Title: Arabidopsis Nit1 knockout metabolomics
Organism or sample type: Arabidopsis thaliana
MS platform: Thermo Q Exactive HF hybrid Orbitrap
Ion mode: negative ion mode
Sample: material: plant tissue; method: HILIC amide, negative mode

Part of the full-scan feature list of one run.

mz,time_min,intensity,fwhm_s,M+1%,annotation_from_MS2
367.078,1.38,5.5e6,2,16,
340.059,1.38,4.5e6,2,17,
211.987,1.39,2.5e7,2,4,
61.987,1.39,5.4e6,3,-,
274.984,1.39,4.4e6,2,-,
205.035,1.40,5.4e6,2,8,C7H9O7-
254.982,1.42,5.4e6,7,6,C6H7O9S-
129.018,1.43,1.2e7,2,6,C5H5O4-
591.173,1.46,1.6e7,5,31,C28H31O14-
155.034,1.50,7.4e6,1,10,C7H7O4-
178.036,1.54,8.9e6,2,7,
115.003,1.64,4.9e6,9,5,
134.864,1.67,1.0e7,2,-,
132.867,1.68,9.9e6,3,-,
103.039,1.68,5.0e6,3,5,
129.018,1.92,5.9e6,4,5,C5H5O4-
61.987,1.93,1.1e7,2,-,
61.987,1.95,3.0e7,1,-,
61.987,1.97,8.7e7,2,-,
61.987,1.99,1.7e8,2,-,
146.965,2.00,5.0e6,5,-,
61.987,2.06,3.8e8,3,-,
61.987,2.07,4.2e8,2,-,
61.987,2.09,5.2e8,2,-,
480.136,2.11,2.5e7,6,19,
61.987,2.16,7.4e8,3,-,
146.965,2.16,7.6e6,12,-,
61.987,2.18,7.1e8,2,-,
448.183,2.19,5.1e7,6,21,
346.078,2.19,6.3e6,6,18,
61.987,2.20,8.5e8,2,-,
61.987,2.21,8.5e8,2,-,
61.987,2.24,1.0e9,2,-,
186.905,2.24,4.4e6,7,-,
432.188,2.24,5.4e6,4,22,
61.987,2.29,1.2e9,6,-,
61.978,2.32,1.4e7,2,-,
146.965,2.34,7.2e6,11,-,
161.913,2.34,5.0e6,18,-,
61.987,2.35,1.2e9,5,-,
61.987,2.41,1.3e9,3,-,
63.991,2.44,1.2e7,17,-,
61.987,2.45,1.4e9,2,-,
480.136,2.47,6.9e6,5,21,
274.120,2.48,6.3e6,3,-,
62.984,2.48,6.2e6,20,-,
61.987,2.50,1.4e9,4,-,
61.987,2.51,1.4e9,2,-,
61.987,2.52,1.4e9,2,-,
448.183,2.58,1.4e7,5,22,
146.965,2.58,8.2e6,11,-,
61.987,2.58,1.6e9,1,-,
241.899,2.61,2.8e7,89,2,
61.987,2.61,1.6e9,6,-,
61.987,2.64,1.6e9,4,-,
425.069,2.66,4.8e6,13,15,
61.996,2.67,2.0e7,2,-,
61.996,2.69,1.6e7,3,-,
61.978,2.69,2.0e7,3,-,
62.984,2.69,7.0e6,12,-,
61.987,2.73,1.6e9,6,-,
61.989,2.76,2.9e7,4,-,
61.987,2.80,1.7e9,2,-,
61.987,2.82,1.8e9,2,-,
175.024,2.84,2.7e7,5,7,
415.049,2.84,1.2e7,4,12,
61.987,2.85,1.8e9,4,-,
61.987,2.88,1.8e9,2,-,
61.987,2.90,1.9e9,2,-,
63.991,2.92,1.6e7,30,-,
61.987,2.93,1.9e9,3,-,
448.110,2.96,2.0e8,5,19,
385.114,2.96,4.7e6,4,-,C17H21O10-
61.987,2.98,1.9e9,3,-,
61.987,3.04,2.0e9,3,-,
61.987,3.06,2.0e9,5,-,
61.996,3.10,2.3e7,4,-,
61.987,3.13,2.0e9,4,-,
448.183,3.14,2.3e7,5,22,
63.991,3.14,1.7e7,14,-,
211.024,3.14,4.5e6,6,-,C9H7O6-
61.987,3.17,2.0e9,3,-,
146.965,3.18,1.1e7,24,-,
243.899,3.18,8.6e6,64,-,
241.911,3.18,6.2e6,4,-,
61.987,3.21,2.0e9,2,-,
175.024,3.22,2.1e7,5,-,
195.905,3.22,1.0e7,15,-,
63.991,3.23,1.7e7,2,-,
415.049,3.23,5.9e6,4,15,
162.939,3.26,6.8e6,16,-,
61.987,3.26,2.1e9,2,0,
61.987,3.28,2.0e9,2,-,
61.987,3.29,2.1e9,3,-,
281.099,3.31,1.8e7,5,9,C9H17N2O8-
218.103,3.31,5.1e6,5,7,pantothenic acid; C9H17NO5 [M-H]-
61.987,3.33,2.1e9,4,-,
61.996,3.35,2.5e7,3,-,
448.110,3.38,1.0e8,11,19,
61.978,3.39,2.5e7,6,-,
